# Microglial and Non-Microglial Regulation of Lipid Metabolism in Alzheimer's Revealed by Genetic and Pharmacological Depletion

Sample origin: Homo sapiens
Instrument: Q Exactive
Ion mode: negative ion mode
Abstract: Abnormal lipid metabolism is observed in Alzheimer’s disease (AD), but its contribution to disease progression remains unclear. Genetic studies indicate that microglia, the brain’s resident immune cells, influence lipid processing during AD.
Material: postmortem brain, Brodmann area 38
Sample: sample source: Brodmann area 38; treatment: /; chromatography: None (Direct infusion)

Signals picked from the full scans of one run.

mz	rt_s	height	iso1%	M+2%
955.556	71	4.1e4	-	-
630.534	71	4.1e4	-	-
977.541	71	3.2e4	-	-
698.464	71	7.7e4	-	-
880.506	71	6.8e4	-	-
820.556	71	5.8e4	-	-
853.838	71	4.9e4	-	-
712.434	71	4.6e4	-	-
861.587	71	4.5e4	-	-
811.561	72	6.0e4	-	-
793.495	72	5.1e4	-	-
729.556	72	5.0e4	-	-
614.752	72	6.7e4	-	-
660.547	72	5.4e4	-	-
582.373	72	5.1e4	-	-
580.860	72	5.1e4	-	-
619.380	72	4.8e4	-	-
622.481	72	4.6e4	-	-
804.531	72	4.2e4	-	-
660.949	73	7.9e4	-	-
915.580	73	7.6e4	-	-
596.385	73	6.3e4	-	-
736.387	73	6.2e4	-	-
973.829	73	5.6e4	-	-
717.520	73	5.4e4	-	-
830.584	73	5.0e4	-	-
729.009	73	4.9e4	-	-
658.439	73	4.8e4	-	-
738.954	73	4.4e4	-	-
681.524	73	4.3e4	-	-
701.487	73	4.2e4	-	-
661.540	73	4.0e4	-	-
623.462	73	4.0e4	-	-
591.224	73	3.9e4	-	-
846.632	73	3.5e4	-	-
889.555	75	4.1e4	-	-
885.587	76	7.7e4	-	-
831.531	76	6.2e4	-	-
930.626	76	6.0e4	-	-
785.510	76	5.1e4	-	-
817.496	76	4.9e4	-	-
863.650	76	4.7e4	-	-
768.541	76	5.3e4	-	-
826.671	76	5.0e4	-	-
919.664	76	4.4e4	-	-
626.946	77	6.0e4	-	-
812.572	77	5.5e4	-	-
593.231	77	5.4e4	-	-
820.556	77	5.3e4	-	-
825.925	77	5.2e4	-	-
744.511	77	6.6e4	-	-
753.012	77	6.4e4	-	-
808.563	77	6.3e4	-	-
854.490	77	5.9e4	-	-
700.981	77	5.9e4	-	-
752.543	77	5.8e4	-	-
835.568	77	5.3e4	-	-
773.487	77	5.2e4	-	-
673.388	77	5.0e4	-	-
566.518	77	4.6e4	-	-
787.848	77	4.5e4	-	-
588.502	77	4.5e4	-	-
871.618	77	4.5e4	-	-
582.374	78	8.1e4	-	-
604.358	78	8.1e4	-	-
942.919	78	7.8e4	-	-
686.851	78	7.5e4	-	-
796.506	78	6.8e4	-	-
887.470	78	5.9e4	-	-
846.542	78	5.4e4	-	-
630.372	78	5.2e4	-	-
603.317	78	5.2e4	-	-
741.377	78	5.2e4	-	-
724.443	78	5.1e4	-	-
771.387	78	4.7e4	-	-
821.849	78	4.7e4	-	-
768.949	78	2.1e4	-	-
892.525	78	6.3e4	-	-
723.511	78	6.1e4	-	-
676.943	78	5.5e4	-	-
759.933	78	4.9e4	-	-
674.479	78	4.9e4	-	-
845.558	78	4.9e4	-	-
860.584	79	8.0e4	-	-
602.514	79	7.2e4	-	-
563.518	79	6.0e4	-	-
828.569	79	5.7e4	-	-
908.529	81	6.1e4	-	-
759.495	81	7.4e4	-	-
806.541	81	6.4e4	-	-
682.440	81	4.8e4	-	-
869.602	82	3.4e4	-	-
942.919	83	6.8e4	-	-
827.512	83	5.9e4	-	-
851.519	83	4.5e4	-	-
764.004	83	7.5e4	-	-
717.520	84	6.7e4	-	-
753.012	84	6.4e4	-	-
845.603	84	5.6e4	-	-
710.945	84	5.2e4	-	-
759.472	84	5.1e4	-	-
794.943	84	4.3e4	-	-
674.478	84	4.2e4	-	-
903.598	84	4.1e4	-	-
976.920	84	4.0e4	-	-
850.515	84	7.2e4	-	-
651.401	84	5.2e4	-	-
599.523	84	5.1e4	-	-
557.329	84	4.7e4	-	-
822.555	85	7.6e4	-	-
603.317	85	5.9e4	-	-
773.989	85	5.3e4	-	-
588.502	85	5.2e4	-	-
659.379	85	4.8e4	-	-
825.925	85	4.9e4	-	-
867.511	86	5.2e4	-	-
661.541	86	4.0e4	-	-
563.499	86	7.3e4	-	-
614.752	86	6.9e4	-	-
752.542	86	5.5e4	-	-
611.498	86	5.3e4	-	-
745.552	87	7.4e4	-	-
840.525	87	7.0e4	-	-
754.532	87	5.6e4	-	-
771.387	87	5.0e4	-	-
885.587	88	7.9e4	-	-
892.525	89	6.8e4	-	-
660.547	89	5.3e4	-	-
879.493	89	4.5e4	-	-
868.944	89	4.4e4	-	-
741.010	89	7.5e4	-	-
604.358	89	6.6e4	-	-
827.556	89	6.5e4	-	-
723.510	89	6.4e4	-	-
995.550	89	6.3e4	-	-
712.434	89	6.3e4	-	-
824.571	89	6.1e4	-	-
824.655	89	5.8e4	-	-
601.492	89	5.8e4	-	-
759.494	89	5.8e4	-	-
812.573	89	5.5e4	-	-
566.518	89	5.2e4	-	-
568.534	89	4.8e4	-	-
780.581	89	3.4e4	-	-
591.760	90	7.5e4	-	-
701.486	90	6.1e4	-	-
674.479	90	6.1e4	-	-
583.467	90	5.7e4	-	-
831.530	90	5.7e4	-	-
736.434	90	5.1e4	-	-
910.931	90	4.7e4	-	-
724.444	90	4.7e4	-	-
608.280	90	4.6e4	-	-
828.569	91	8.1e4	-	-
942.919	91	7.7e4	-	-
796.508	91	7.4e4	-	-
955.556	91	7.0e4	-	-
665.434	91	6.7e4	-	-
551.185	91	5.6e4	-	-
823.575	91	5.1e4	-	-
602.514	91	5.0e4	-	-
724.522	91	4.9e4	-	-
593.449	91	4.8e4	-	-
724.426	91	4.4e4	-	-
817.495	91	7.6e4	-	-
736.387	92	5.9e4	-	-
776.935	93	7.7e4	-	-
880.505	93	7.2e4	-	-
919.666	93	6.9e4	-	-
885.587	93	6.9e4	-	-
563.518	93	6.8e4	-	-
871.563	93	6.7e4	-	-
856.563	93	6.2e4	-	-
655.437	93	6.0e4	-	-
773.487	93	5.9e4	-	-
673.388	93	4.7e4	-	-
934.935	93	4.2e4	-	-
619.378	93	4.1e4	-	-
811.561	94	6.5e4	-	-
968.935	94	6.3e4	-	-
603.317	94	5.9e4	-	-
709.937	94	4.2e4	-	-
922.648	94	5.6e4	-	-
773.546	94	5.5e4	-	-
863.649	94	5.2e4	-	-
674.478	95	6.6e4	-	-
843.530	95	6.2e4	-	-
556.299	95	5.4e4	-	-
976.921	95	4.8e4	-	-
630.371	95	4.6e4	-	-
767.512	95	4.5e4	-	-
930.626	96	8.0e4	-	-
817.528	96	7.9e4	-	-
750.476	96	7.5e4	-	-
782.491	96	7.4e4	-	-
550.515	96	7.3e4	-	-
724.426	96	6.7e4	-	-
736.434	96	6.6e4	-	-
676.943	96	6.0e4	-	-
717.520	96	5.8e4	-	-
871.617	96	5.5e4	-	-
678.467	96	4.2e4	-	-
836.937	96	7.0e4	-	-
752.543	96	6.3e4	-	-
651.401	96	6.1e4	-	-
906.513	96	4.9e4	-	-
580.860	96	4.3e4	-	-
794.943	96	3.7e4	-	-
593.231	97	4.2e4	-	-
623.461	97	3.9e4	-	-
764.004	98	6.5e4	-	-
593.449	98	6.2e4	-	-
887.471	98	5.9e4	-	-
723.490	98	5.3e4	-	-
979.556	98	7.6e4	-	-
596.385	98	6.0e4	-	-
729.010	98	5.9e4	-	-
741.377	98	5.2e4	-	-
988.835	98	4.4e4	-	-
793.495	98	4.4e4	-	-
557.330	99	4.1e4	-	-
835.567	99	6.3e4	-	-
566.518	99	6.0e4	-	-
551.185	99	5.5e4	-	-
560.955	99	5.3e4	-	-
724.444	99	5.0e4	-	-
723.510	100	5.5e4	-	-
869.602	100	5.2e4	-	-
958.913	100	5.1e4	-	-
919.664	101	5.5e4	-	-
736.387	101	5.2e4	-	-
843.509	101	5.1e4	-	-
773.486	102	5.0e4	-	-
810.938	102	7.7e4	-	-
694.950	102	5.5e4	-	-
817.529	102	5.3e4	-	-
846.521	103	8.0e4	-	-
820.540	103	7.9e4	-	-
768.540	103	7.6e4	-	-
856.563	103	5.2e4	-	-
943.796	103	5.0e4	-	-
651.401	103	4.9e4	-	-
678.390	103	4.8e4	-	-
846.542	103	6.6e4	-	-
845.603	103	5.4e4	-	-
781.511	103	5.3e4	-	-
725.526	103	4.8e4	-	-
586.858	104	6.1e4	-	-
942.919	104	5.7e4	-	-
854.489	104	4.9e4	-	-
660.547	104	5.3e4	-	-
838.585	105	6.5e4	-	-
759.494	105	5.7e4	-	-
861.633	105	4.3e4	-	-
698.966	105	8.0e4	-	-
753.011	105	7.1e4	-	-
871.562	105	6.7e4	-	-
908.530	105	6.2e4	-	-
835.567	105	5.4e4	-	-
976.921	105	5.4e4	-	-
610.952	105	5.4e4	-	-
710.945	105	5.1e4	-	-
817.495	105	5.1e4	-	-
715.468	105	4.4e4	-	-
845.558	105	3.6e4	-	-
860.584	106	7.8e4	-	-
591.760	106	5.7e4	-	-
583.467	106	5.5e4	-	-
736.434	106	5.2e4	-	-
592.562	106	5.2e4	-	-
773.486	106	4.9e4	-	-
843.530	106	4.8e4	-	-
581.509	106	4.5e4	-	-
789.971	106	8.0e4	-	-
771.388	106	7.1e4	-	-
609.483	106	7.0e4	-	-
885.587	106	6.9e4	-	-
738.954	106	6.9e4	-	-
674.479	106	6.6e4	-	-
724.522	106	6.6e4	-	-
793.495	106	6.0e4	-	-
916.492	106	5.8e4	-	-
579.434	106	5.6e4	-	-
557.329	106	5.4e4	-	-
826.671	106	4.4e4	-	-
804.531	106	4.2e4	-	-
826.544	107	6.9e4	-	-
574.309	107	6.5e4	-	-
580.860	107	6.3e4	-	-
785.509	107	6.0e4	-	-
821.849	107	5.1e4	-	-
968.935	107	4.8e4	-	-
973.829	107	7.4e4	-	-
560.471	107	7.2e4	-	-
802.509	107	6.5e4	-	-
570.335	107	6.3e4	-	-
840.525	107	5.8e4	-	-
870.550	107	5.1e4	-	-
856.563	107	4.6e4	-	-
868.943	108	6.2e4	-	-
626.946	108	6.2e4	-	-
715.500	108	5.3e4	-	-
880.505	108	5.0e4	-	-
889.557	109	5.6e4	-	-
794.526	109	4.8e4	-	-
768.950	109	4.1e4	-	-
683.495	109	3.1e4	-	-
659.941	110	5.8e4	-	-
582.875	110	4.0e4	-	-
603.317	110	7.6e4	-	-
741.377	110	7.4e4	-	-
771.388	110	6.7e4	-	-
752.543	110	5.8e4	-	-
723.510	110	5.8e4	-	-
773.547	110	5.7e4	-	-
563.518	110	5.5e4	-	-
824.655	110	4.4e4	-	-
630.535	110	4.0e4	-	-
587.302	111	5.8e4	-	-
957.780	111	5.8e4	-	-
682.440	111	5.2e4	-	-
626.522	111	4.4e4	-	-
817.528	111	3.9e4	-	-
847.544	111	3.8e4	-	-
592.261	111	3.8e4	-	-
787.848	112	4.9e4	-	-
901.536	113	5.9e4	-	-
871.618	113	5.9e4	-	-
724.426	113	4.9e4	-	-
578.439	113	4.4e4	-	-
754.532	113	3.0e4	-	-
676.943	115	4.0e4	-	-
642.940	115	5.9e4	-	-
768.548	115	5.5e4	-	-
821.546	115	5.5e4	-	-
922.648	115	5.4e4	-	-
551.184	115	5.3e4	-	-
828.569	115	5.2e4	-	-
916.493	115	5.2e4	-	-
976.921	115	4.8e4	-	-
851.519	115	4.1e4	-	-
760.540	115	3.7e4	-	-
712.434	116	4.0e4	-	-
786.558	116	6.6e4	-	-
591.760	116	5.7e4	-	-
681.501	116	4.7e4	-	-
817.495	116	4.7e4	-	-
845.602	116	4.6e4	-	-
723.451	117	7.7e4	-	-
609.944	117	7.6e4	-	-
835.483	117	6.5e4	-	-
724.444	117	4.2e4	-	-
808.562	117	4.1e4	-	-
721.515	117	7.2e4	-	-
721.496	117	7.0e4	-	-
831.531	117	7.0e4	-	-
817.528	117	6.0e4	-	-
820.541	117	5.5e4	-	-
637.475	117	4.7e4	-	-
869.602	117	4.7e4	-	-
550.515	117	4.1e4	-	-
773.989	118	7.2e4	-	-
754.532	118	7.1e4	-	-
701.485	118	6.7e4	-	-
623.461	118	6.2e4	-	-
770.945	118	6.1e4	-	-
561.374	118	6.0e4	-	-
867.511	118	5.8e4	-	-
742.934	118	5.8e4	-	-
821.849	118	5.3e4	-	-
620.860	118	4.8e4	-	-
615.253	118	4.8e4	-	-
827.512	118	3.8e4	-	-
579.434	118	3.8e4	-	-
806.541	119	6.5e4	-	-
723.510	119	4.3e4	-	-
597.469	119	3.5e4	-	-
583.467	119	5.4e4	-	-
557.330	119	5.4e4	-	-
725.526	119	5.4e4	-	-
659.379	119	4.6e4	-	-
692.937	119	4.5e4	-	-
843.509	119	4.5e4	-	-
602.514	119	4.1e4	-	-
700.981	120	5.8e4	-	-
651.401	120	4.7e4	-	-
906.514	120	3.9e4	-	-
630.372	120	4.0e4	-	-
658.439	121	3.4e4	-	-
768.540	122	5.3e4	-	-
787.848	123	5.6e4	-	-
660.547	123	4.8e4	-	-
854.490	123	4.4e4	-	-
827.557	124	4.9e4	-	-
889.555	125	7.5e4	-	-
594.957	125	4.8e4	-	-
871.618	125	4.7e4	-	-
710.945	125	4.5e4	-	-
630.535	125	3.9e4	-	-
699.490	125	7.7e4	-	-
